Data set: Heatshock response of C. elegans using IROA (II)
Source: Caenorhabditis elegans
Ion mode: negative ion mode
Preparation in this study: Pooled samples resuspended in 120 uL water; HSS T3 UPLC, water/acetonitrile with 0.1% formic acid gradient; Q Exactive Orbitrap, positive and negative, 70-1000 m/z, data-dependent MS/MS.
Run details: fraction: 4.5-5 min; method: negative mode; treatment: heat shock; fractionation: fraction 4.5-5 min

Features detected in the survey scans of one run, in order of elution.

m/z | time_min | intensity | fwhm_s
144.903 | 6.04 | 4.5e4 | 5
259.918 | 6.04 | 2.6e4 | 32
162.893 | 6.04 | 2.6e4 | 9
100.013 | 6.04 | 2.4e4 | 21
154.996 | 6.04 | 2.3e4 | 9
317.123 | 6.04 | 2.2e4 | 11
150.027 | 6.04 | 2.2e4 | 14
141.057 | 6.06 | 3.3e5 | 5
221.017 | 6.06 | 2.5e5 | 5
279.038 | 6.06 | 2.1e5 | 5
267.001 | 6.06 | 1.4e5 | 5
144.881 | 6.06 | 1.4e5 | 6
98.071 | 6.06 | 7.2e4 | 5
92.051 | 6.06 | 6.9e4 | 5
140.053 | 6.06 | 6.4e4 | 6
100.905 | 6.06 | 6.2e4 | 6
119.053 | 6.06 | 5.2e4 | 15
188.893 | 6.06 | 4.3e4 | 5
266.909 | 6.06 | 3.7e4 | 55
511.190 | 6.06 | 3.4e4 | 13
347.133 | 6.06 | 3.3e4 | 5
102.902 | 6.06 | 3.3e4 | 11
134.036 | 6.06 | 3.1e4 | 36
271.118 | 6.06 | 3.0e4 | 63
130.041 | 6.06 | 2.9e4 | 45
190.890 | 6.06 | 2.6e4 | 12
86.987 | 6.06 | 2.6e4 | 12
72.993 | 6.06 | 2.1e4 | 14
91.001 | 6.08 | 8.0e4 | 33
311.933 | 6.08 | 6.2e4 | 163
493.129 | 6.08 | 6.1e4 | 17
174.965 | 6.08 | 6.1e4 | 202
503.163 | 6.08 | 3.8e4 | 14
494.133 | 6.08 | 3.4e4 | 24
144.977 | 6.08 | 2.8e4 | 39
127.003 | 6.08 | 2.6e4 | 18
508.179 | 6.08 | 2.5e4 | 11
190.919 | 6.08 | 2.4e4 | 40
464.186 | 6.08 | 2.1e4 | 11
162.019 | 6.10 | 8.3e4 | 8
492.126 | 6.10 | 6.0e4 | 20
504.166 | 6.10 | 4.9e4 | 11
510.186 | 6.10 | 4.7e4 | 18
509.183 | 6.10 | 4.6e4 | 19
140.986 | 6.10 | 2.5e4 | 9
217.107 | 6.12 | 9.0e4 | 6
505.170 | 6.12 | 6.3e4 | 9
498.146 | 6.12 | 6.0e4 | 15
497.143 | 6.12 | 2.7e4 | 5
244.939 | 6.12 | 2.4e4 | 96
149.024 | 6.14 | 1.3e5 | 17
77.015 | 6.14 | 2.4e4 | 37
316.896 | 6.14 | 2.2e4 | 8
173.045 | 6.14 | 2.2e4 | 20
215.092 | 6.16 | 2.0e5 | 5
175.097 | 6.16 | 1.0e5 | 9
498.848 | 6.16 | 2.2e4 | 17
233.930 | 6.16 | 2.1e4 | 46
219.088 | 6.17 | 1.8e5 | 5
174.948 | 6.17 | 1.4e5 | 31
91.013 | 6.17 | 5.6e4 | 17
306.918 | 6.17 | 3.9e4 | 72
174.971 | 6.17 | 2.2e4 | 30
506.585 | 6.17 | 2.0e4 | 14
159.979 | 6.20 | 1.3e5 | 264
243.946 | 6.20 | 1.3e5 | 208
174.927 | 6.20 | 8.1e4 | 24
174.983 | 6.20 | 7.4e4 | 28
267.107 | 6.20 | 6.5e4 | 6
91.014 | 6.20 | 6.4e4 | 18
155.977 | 6.20 | 4.6e4 | 127
111.009 | 6.20 | 3.7e4 | 18
174.968 | 6.20 | 3.4e4 | 63
191.019 | 6.20 | 2.9e4 | 75
458.165 | 6.20 | 2.5e4 | 24
112.999 | 6.22 | 1.5e5 | 25
145.050 | 6.22 | 9.9e4 | 23
112.974 | 6.22 | 9.9e4 | 12
239.053 | 6.22 | 7.2e4 | 5
222.961 | 6.22 | 2.4e4 | 9
275.149 | 6.22 | 2.2e4 | 30
164.035 | 6.23 | 6.7e5 | 5
171.058 | 6.23 | 5.9e5 | 5
165.038 | 6.23 | 2.9e5 | 5
170.055 | 6.23 | 2.1e5 | 4
242.955 | 6.23 | 2.0e4 | 12
113.002 | 6.25 | 2.2e5 | 11
189.931 | 6.25 | 5.0e4 | 180
261.133 | 6.28 | 2.3e5 | 5
212.019 | 6.28 | 1.1e5 | 5
171.102 | 6.28 | 8.7e4 | 6
102.020 | 6.28 | 3.8e4 | 19
260.915 | 6.28 | 2.6e4 | 7
127.002 | 6.28 | 2.4e4 | 16
185.118 | 6.28 | 2.2e4 | 20
196.962 | 6.28 | 2.1e4 | 14
203.092 | 6.28 | 2.0e4 | 8
163.003 | 6.29 | 2.5e4 | 37
154.014 | 6.31 | 1.6e5 | 5
146.024 | 6.31 | 3.9e4 | 14
208.916 | 6.31 | 2.6e4 | 59
144.904 | 6.31 | 2.5e4 | 10
100.905 | 6.31 | 2.5e4 | 10
139.076 | 6.31 | 2.4e4 | 19
248.886 | 6.31 | 2.0e4 | 12
160.976 | 6.33 | 1.6e5 | 264
112.982 | 6.33 | 1.6e5 | 5
174.962 | 6.33 | 1.2e5 | 88
198.922 | 6.33 | 1.2e5 | 188
91.001 | 6.33 | 9.2e4 | 30
471.209 | 6.33 | 2.8e4 | 20
112.040 | 6.33 | 2.3e4 | 26
255.086 | 6.33 | 2.2e4 | 12
242.930 | 6.33 | 2.1e4 | 27
318.890 | 6.33 | 2.0e4 | 19
144.881 | 6.35 | 5.2e4 | 12
174.925 | 6.35 | 4.2e4 | 8
138.030 | 6.35 | 2.4e4 | 64
297.133 | 6.38 | 4.0e5 | 5
333.110 | 6.38 | 1.1e5 | 5
174.978 | 6.38 | 8.0e4 | 16
246.935 | 6.38 | 7.4e4 | 145
91.013 | 6.38 | 5.9e4 | 16
368.889 | 6.38 | 2.9e4 | 87
244.985 | 6.38 | 2.5e4 | 8
327.905 | 6.38 | 2.1e4 | 17
209.081 | 6.38 | 2.0e4 | 8
130.983 | 6.39 | 1.3e5 | 255
90.995 | 6.39 | 5.9e4 | 10
231.123 | 6.39 | 2.8e4 | 12
218.981 | 6.39 | 2.2e4 | 27
112.999 | 6.41 | 1.3e5 | 7
141.057 | 6.41 | 5.1e4 | 20
182.945 | 6.41 | 4.9e4 | 134
550.862 | 6.41 | 3.3e4 | 18
193.926 | 6.41 | 2.4e4 | 29
113.002 | 6.43 | 2.3e5 | 15
114.990 | 6.43 | 1.7e5 | 32
308.906 | 6.43 | 2.9e4 | 113
317.950 | 6.43 | 2.6e4 | 71
162.839 | 6.43 | 2.2e4 | 18
231.086 | 6.43 | 2.1e4 | 6
141.092 | 6.45 | 8.8e4 | 5
241.107 | 6.45 | 7.1e4 | 8
174.984 | 6.45 | 5.4e4 | 19
100.905 | 6.45 | 3.5e4 | 11
150.954 | 6.45 | 2.5e4 | 65
201.096 | 6.45 | 2.3e4 | 13
113.989 | 6.47 | 4.6e5 | 107
192.928 | 6.47 | 7.1e4 | 259
514.891 | 6.47 | 4.2e4 | 21
112.953 | 6.47 | 3.2e4 | 47
174.894 | 6.47 | 2.2e4 | 90
175.959 | 6.49 | 6.2e5 | 272
189.113 | 6.49 | 8.6e4 | 5
178.050 | 6.49 | 6.0e4 | 5
167.034 | 6.49 | 3.1e4 | 23
297.133 | 6.51 | 3.2e5 | 5
159.102 | 6.51 | 1.7e5 | 48
360.238 | 6.51 | 1.6e5 | 5
344.142 | 6.51 | 8.9e4 | 6
234.911 | 6.51 | 2.4e4 | 15
149.936 | 6.51 | 2.3e4 | 33
102.020 | 6.53 | 4.1e4 | 23
237.076 | 6.53 | 2.5e4 | 9
250.975 | 6.53 | 2.4e4 | 26
352.918 | 6.53 | 2.3e4 | 59
186.085 | 6.53 | 2.2e4 | 17
353.124 | 6.53 | 2.0e4 | 17
182.009 | 6.55 | 4.4e4 | 7
88.012 | 6.55 | 2.8e4 | 26
112.982 | 6.57 | 1.5e5 | 23
100.905 | 6.59 | 2.7e4 | 22
111.009 | 6.61 | 4.0e4 | 15
233.102 | 6.61 | 2.7e4 | 15
183.019 | 6.61 | 2.5e4 | 17
166.993 | 6.63 | 7.8e4 | 28
174.932 | 6.63 | 7.2e4 | 12
182.963 | 6.63 | 3.5e4 | 11
147.065 | 6.63 | 2.3e4 | 9
209.079 | 6.65 | 5.2e5 | 5
113.002 | 6.65 | 2.7e5 | 5
212.019 | 6.65 | 1.7e5 | 5
174.948 | 6.65 | 1.3e5 | 48
277.066 | 6.65 | 1.1e5 | 5
195.051 | 6.65 | 1.1e5 | 5
182.980 | 6.65 | 4.9e4 | 24
185.056 | 6.65 | 3.9e4 | 5
218.964 | 6.65 | 2.7e4 | 13
192.060 | 6.67 | 6.2e5 | 5
193.060 | 6.67 | 4.9e5 | 5
200.084 | 6.67 | 3.9e5 | 5
196.070 | 6.67 | 3.0e5 | 5
199.080 | 6.67 | 2.6e5 | 5
195.070 | 6.67 | 2.3e5 | 5
193.064 | 6.67 | 2.0e5 | 5
197.077 | 6.67 | 2.0e5 | 5
266.067 | 6.67 | 9.1e4 | 5
195.066 | 6.67 | 6.3e4 | 7
261.048 | 6.67 | 4.9e4 | 5
